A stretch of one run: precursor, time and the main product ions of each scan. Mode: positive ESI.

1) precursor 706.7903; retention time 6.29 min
{[688.4665, 20],[562.3106, 129],[561.3455, 367],[560.3606, 999],[399.3260, 105],[398.3171, 343],[380.2573, 48]}

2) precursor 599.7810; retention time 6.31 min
{[583.2076, 152],[580.9324, 117],[579.9688, 82],[569.2511, 999],[567.9535, 173],[566.8515, 70],[561.8755, 168],[555.1620, 156],[541.2699, 514],[539.1365, 176],[538.0718, 94],[537.0480, 83],[527.2407, 369],[523.3661, 115],[523.2130, 416],[515.1083, 116],[511.1754, 55],[509.1391, 62],[507.3342, 55],[485.1947, 84],[471.2625, 100],[471.0905, 63],[469.2033, 121],[462.0360, 86],[459.2223, 75],[455.2417, 461],[453.1702, 86],[449.2421, 62],[441.1136, 256],[381.1049, 123],[363.2406, 68],[353.1136, 181],[335.1991, 79],[274.9680, 156],[273.1124, 63],[265.0838, 74]}

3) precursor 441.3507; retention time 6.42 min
{[432.9932, 34],[432.1648, 173],[425.2377, 104],[424.1958, 126],[423.1363, 138],[422.2839, 91],[421.9600, 48],[421.2572, 45],[418.0992, 44],[410.0908, 40],[409.0838, 262],[408.0830, 999],[407.0828, 32],[405.1259, 33],[400.2402, 37],[399.2616, 104],[397.1160, 76],[394.0997, 35],[383.2297, 44],[382.1577, 61],[380.1177, 37],[377.2049, 43],[369.1347, 35],[359.0337, 33],[353.1220, 40],[294.0450, 41],[291.0180, 39],[288.0295, 78],[287.0799, 718],[283.1006, 39],[279.0844, 39],[273.9821, 60],[273.0981, 473],[271.0762, 74],[209.1779, 31],[201.1201, 34]}

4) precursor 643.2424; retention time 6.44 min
{[641.2294, 142],[627.0259, 152],[626.0795, 280],[625.4476, 132],[625.1575, 399],[624.9478, 249],[624.2247, 526],[623.9546, 619],[623.1337, 887],[610.8978, 376],[608.1987, 199],[602.0219, 133],[599.2401, 999],[595.8452, 133],[594.1058, 146],[593.4400, 141],[582.0344, 157],[581.2737, 134],[577.8438, 131],[556.9628, 133],[553.1964, 219],[548.9781, 187],[537.1793, 167],[493.1255, 215],[488.1958, 145],[465.2415, 381],[462.2234, 163],[461.1419, 248],[444.1820, 193],[418.1985, 215],[417.0878, 521],[411.1023, 167],[389.1238, 142],[387.0959, 149],[380.9773, 152],[196.1396, 206]}

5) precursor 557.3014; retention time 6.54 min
{[555.2630, 29],[544.0085, 51],[542.9720, 257],[541.9836, 999],[540.0313, 90],[538.9838, 382],[530.0636, 38],[529.0265, 126],[527.9758, 25],[527.0037, 203],[525.9978, 756],[525.0162, 912],[513.0421, 21],[497.9996, 38],[497.0021, 30]}

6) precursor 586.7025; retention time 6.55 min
{[570.9354, 31],[569.9805, 339],[568.9707, 999],[559.0195, 27],[554.9807, 43],[527.2264, 54],[526.2240, 209],[525.2473, 804],[511.0386, 36],[479.2872, 25],[356.2093, 22],[353.1927, 203],[340.1096, 36],[261.0114, 110]}

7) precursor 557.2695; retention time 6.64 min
{[555.2239, 230],[543.9936, 83],[542.9810, 312],[541.9535, 876],[540.0073, 132],[538.9974, 379],[529.9735, 57],[529.0309, 120],[528.0140, 89],[527.0063, 231],[525.9846, 815],[525.0022, 999],[513.0272, 37],[498.0130, 26],[497.0414, 63]}

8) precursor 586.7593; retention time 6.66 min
{[569.9503, 39],[568.9829, 74],[555.9518, 267],[554.9515, 772],[545.0085, 31],[543.9849, 28],[543.0150, 81],[528.0165, 323],[527.0116, 999],[526.2165, 23],[525.3286, 95],[512.0740, 61],[511.0684, 82],[499.9901, 59],[499.0377, 188],[494.9841, 31],[483.9859, 29],[482.9900, 23],[353.1775, 31],[261.0257, 129]}

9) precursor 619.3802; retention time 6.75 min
{[602.9709, 24],[601.0748, 74],[588.9872, 59],[587.9673, 305],[586.9891, 999],[556.9513, 26],[555.9476, 198],[554.9554, 539],[528.9744, 49],[527.9832, 100],[527.0129, 141],[261.0165, 45]}

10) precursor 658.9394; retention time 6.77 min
{[640.3549, 25],[640.0943, 31],[638.8801, 24],[625.9789, 43],[624.9294, 169],[622.2073, 43],[599.2988, 26],[595.2703, 31],[594.9958, 24],[593.3246, 27],[592.8890, 86],[561.8237, 27],[532.1553, 28],[341.9471, 134],[340.9525, 999],[309.9925, 37],[308.9327, 334],[282.9882, 27],[273.1222, 25]}

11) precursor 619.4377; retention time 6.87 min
{[602.9381, 87],[601.9714, 28],[601.0378, 61],[589.9476, 36],[589.0145, 87],[587.9662, 287],[587.0011, 999],[586.0166, 62],[558.9672, 37],[557.9783, 43],[557.2186, 32],[556.6685, 23],[555.9662, 129],[554.9603, 441],[529.0585, 30],[528.0023, 57],[526.9817, 82],[373.0669, 24],[260.9876, 51]}

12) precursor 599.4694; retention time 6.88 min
{[590.8937, 120],[583.3143, 105],[581.1830, 188],[580.8234, 135],[579.9802, 122],[575.1791, 89],[574.5847, 95],[573.4636, 84],[570.1044, 123],[568.9596, 298],[568.0070, 384],[567.4396, 84],[567.0027, 999],[566.0275, 277],[561.2094, 84],[556.3870, 293],[555.2046, 354],[554.1249, 119],[552.8551, 87],[552.0574, 130],[539.1111, 148],[538.3307, 100],[537.1929, 231],[512.2299, 142],[511.0759, 232],[493.2169, 121],[483.2843, 137],[472.3363, 86],[471.3030, 110],[461.0875, 123],[452.1574, 120],[434.0219, 85],[413.2291, 117],[351.2737, 116],[341.0465, 146],[324.1251, 148]}

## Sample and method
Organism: Fungi
Acquired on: amaZon X
Preparation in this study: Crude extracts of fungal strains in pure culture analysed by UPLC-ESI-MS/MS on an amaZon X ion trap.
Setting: root endosphere isolate
Method: UPLC-ESI-MS/MS, amaZon X
Material: crude extract of pure fungal culture
Title: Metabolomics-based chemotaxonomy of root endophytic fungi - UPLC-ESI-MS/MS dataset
